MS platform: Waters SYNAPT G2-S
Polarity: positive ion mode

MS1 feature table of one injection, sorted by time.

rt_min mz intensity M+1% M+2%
13.23 932.803 2.9e2 - -
13.23 350.258 2.7e2 - -
13.27 685.464 3.8e2 - -
13.27 259.166 2.4e2 - -
13.32 166.130 4.6e2 - -
13.32 154.112 4.4e2 - -
13.32 123.049 4.0e2 - -
13.32 139.081 3.6e2 - -
13.32 153.072 3.4e2 - -
13.32 247.167 2.9e2 - -
13.36 227.103 3.5e2 - -
13.36 377.332 2.8e2 - -
13.36 663.450 2.6e2 - -
13.36 414.278 2.5e2 - -
13.36 111.049 2.2e2 - -
13.36 745.570 1.7e2 - -
13.39 139.117 4.5e2 - -
13.39 684.605 4.1e2 - -
13.39 208.152 4.0e2 - -
13.39 717.542 3.9e2 - -
13.39 702.536 3.7e2 - -
13.39 425.336 3.0e2 - -
13.42 183.109 4.6e2 - -
13.42 599.468 3.4e2 - -
13.46 734.581 4.0e2 - -
13.46 524.468 3.7e2 - -
13.46 351.104 3.5e2 - -
13.46 159.062 3.2e2 - -
13.46 169.104 3.1e2 - -
13.46 615.475 2.6e2 - -
13.46 255.231 2.6e2 - -
13.46 189.096 2.2e2 - -
13.46 72.930 2.1e2 - -
13.46 619.409 2.0e2 - -
13.49 705.556 3.9e2 - -
13.49 312.330 3.8e2 - -
13.49 593.361 3.8e2 - -
13.49 427.316 3.6e2 - -
13.49 256.130 3.1e2 - -
13.49 176.112 3.1e2 - -
13.49 665.554 2.9e2 - -
13.49 747.560 2.7e2 - -
13.49 484.268 2.5e2 - -
13.49 577.391 2.0e2 - -
13.55 593.369 4.6e2 - -
13.55 152.098 4.2e2 - -
13.55 326.217 3.9e2 - -
13.55 96.074 2.6e2 - -
13.55 427.293 2.4e2 - -
13.55 700.594 2.0e2 - -
13.58 110.076 4.6e2 - -
13.58 230.138 4.2e2 - -
13.58 191.089 4.0e2 - -
13.58 214.104 3.5e2 - -
13.58 397.338 3.1e2 - -
13.58 295.204 3.1e2 - -
13.58 451.187 2.5e2 - -
13.61 537.505 4.6e2 - -
13.61 720.550 4.6e2 - -
13.61 692.524 3.7e2 - -
13.61 723.082 3.6e2 - -
13.61 166.104 3.4e2 - -
13.61 111.068 3.1e2 - -
13.61 268.131 3.0e2 - -
13.61 257.150 2.8e2 - -
13.61 789.632 2.2e2 - -
13.64 126.061 4.1e2 - -
13.64 419.326 3.9e2 - -
13.64 207.158 3.8e2 - -
13.64 162.084 3.2e2 - -
13.64 526.448 3.0e2 - -
13.64 189.085 2.4e2 - -
13.64 607.436 2.2e2 - -
13.64 84.049 1.7e2 - -
13.68 677.466 4.0e2 - -
13.68 206.102 3.4e2 - -
13.68 205.142 3.0e2 - -
13.68 182.135 2.2e2 - -
13.68 82.046 2.0e2 - -
13.71 138.061 3.6e2 - -
13.71 228.122 3.0e2 - -
13.71 789.651 3.0e2 - -
13.71 150.086 2.8e2 - -
13.71 717.592 2.4e2 - -
13.77 164.077 3.9e2 - -
13.77 125.090 2.4e2 - -
13.77 706.551 2.2e2 - -
13.77 490.225 2.0e2 - -
13.80 154.093 3.5e2 - -
13.80 451.315 3.0e2 - -
13.80 261.181 2.3e2 - -
13.80 751.508 1.9e2 - -
13.83 132.050 4.2e2 - -
13.83 201.110 4.0e2 - -
13.83 234.169 3.2e2 - -
13.83 156.108 3.0e2 - -
13.83 430.400 2.7e2 - -
13.83 99.050 2.6e2 - -
13.87 526.413 4.2e2 - -
13.87 150.061 4.1e2 - -
13.87 752.619 3.4e2 - -
13.87 140.989 3.3e2 - -
13.87 247.129 3.2e2 - -
13.87 284.239 3.0e2 - -
13.87 365.210 2.9e2 - -
13.87 145.949 2.4e2 - -
13.87 227.105 2.2e2 - -
13.90 548.443 4.6e2 82 -
13.90 205.104 3.3e2 - -
13.90 232.117 3.1e2 - -
13.90 391.293 2.6e2 - -
13.90 197.125 1.9e2 - -
13.96 85.069 4.6e2 - -
13.96 241.118 4.5e2 - -
13.96 214.106 4.4e2 - -
13.96 160.082 3.7e2 - -
13.96 260.164 3.6e2 - -
13.96 271.095 3.2e2 - -
13.96 195.138 2.3e2 - -
13.96 245.114 2.1e2 - -
13.99 135.086 4.5e2 - -
13.99 196.116 3.5e2 - -
13.99 253.118 3.5e2 - -
13.99 233.153 3.4e2 - -
13.99 232.154 3.4e2 - -
13.99 121.058 3.1e2 - -
13.99 193.127 2.9e2 - -
13.99 177.074 2.7e2 - -
13.99 147.087 2.6e2 - -
13.99 327.205 2.3e2 - -
13.99 455.347 2.2e2 - -
13.99 350.260 2.2e2 - -
14.02 247.167 4.4e2 - -
14.02 313.277 3.7e2 - -
14.02 194.089 3.3e2 - -
14.02 127.081 3.1e2 - -
14.02 270.145 3.1e2 - -
14.02 96.074 2.7e2 - -
14.02 142.128 2.5e2 - -
14.05 229.116 4.4e2 - -
14.05 752.107 4.2e2 - -
14.05 119.054 4.0e2 - -
14.05 526.408 3.0e2 - -
14.05 242.114 2.9e2 - -
14.05 212.090 2.9e2 - -
14.05 249.182 2.9e2 - -
14.05 425.336 2.7e2 - -
14.05 577.223 2.5e2 - -
14.05 357.245 2.4e2 - -
14.05 246.148 2.2e2 - -
14.09 250.178 4.1e2 - -
14.09 284.296 3.8e2 - -
14.09 133.071 3.8e2 - -
14.09 96.049 3.5e2 - -
14.09 139.102 3.4e2 - -
14.09 427.289 3.3e2 - -
14.09 82.059 2.9e2 - -
14.09 748.590 2.8e2 - -
14.09 785.309 2.4e2 - -
14.12 689.560 4.3e2 - -
14.12 441.328 4.1e2 - -
14.12 147.075 4.1e2 - -
14.12 150.082 4.1e2 - -
14.12 789.635 3.4e2 - -
14.12 761.614 2.8e2 - -
14.12 123.049 2.8e2 - -
14.12 96.061 2.8e2 - -
14.12 281.101 2.6e2 - -
14.12 218.102 2.3e2 - -
14.12 225.110 2.2e2 - -
14.12 635.398 2.1e2 - -
14.18 273.167 4.5e2 - -
14.18 125.086 3.8e2 - -
14.18 199.145 3.8e2 - -
14.18 169.104 2.9e2 - -
14.18 702.527 2.8e2 - -
14.18 275.164 2.6e2 - -
14.18 108.075 2.2e2 - -
14.18 763.603 2.2e2 - -
14.21 185.078 4.5e2 - -
14.21 367.268 3.7e2 - -
14.21 283.265 3.0e2 - -
14.21 214.250 2.9e2 - -
14.21 469.366 2.8e2 - -
14.24 214.107 4.4e2 - -
14.24 745.570 4.1e2 - -
14.24 136.069 4.0e2 - -
14.24 262.179 3.8e2 - -
14.24 592.150 3.7e2 - -
14.24 746.563 3.4e2 - -
14.24 523.487 3.3e2 - -
14.24 654.626 3.1e2 - -
14.24 191.109 3.1e2 - -
14.24 295.204 2.9e2 - -
14.27 381.185 3.7e2 - -
14.27 435.210 3.5e2 - -
14.27 565.400 3.1e2 - -
14.27 485.314 3.1e2 - -
14.27 607.383 2.9e2 - -
14.27 327.081 2.5e2 - -
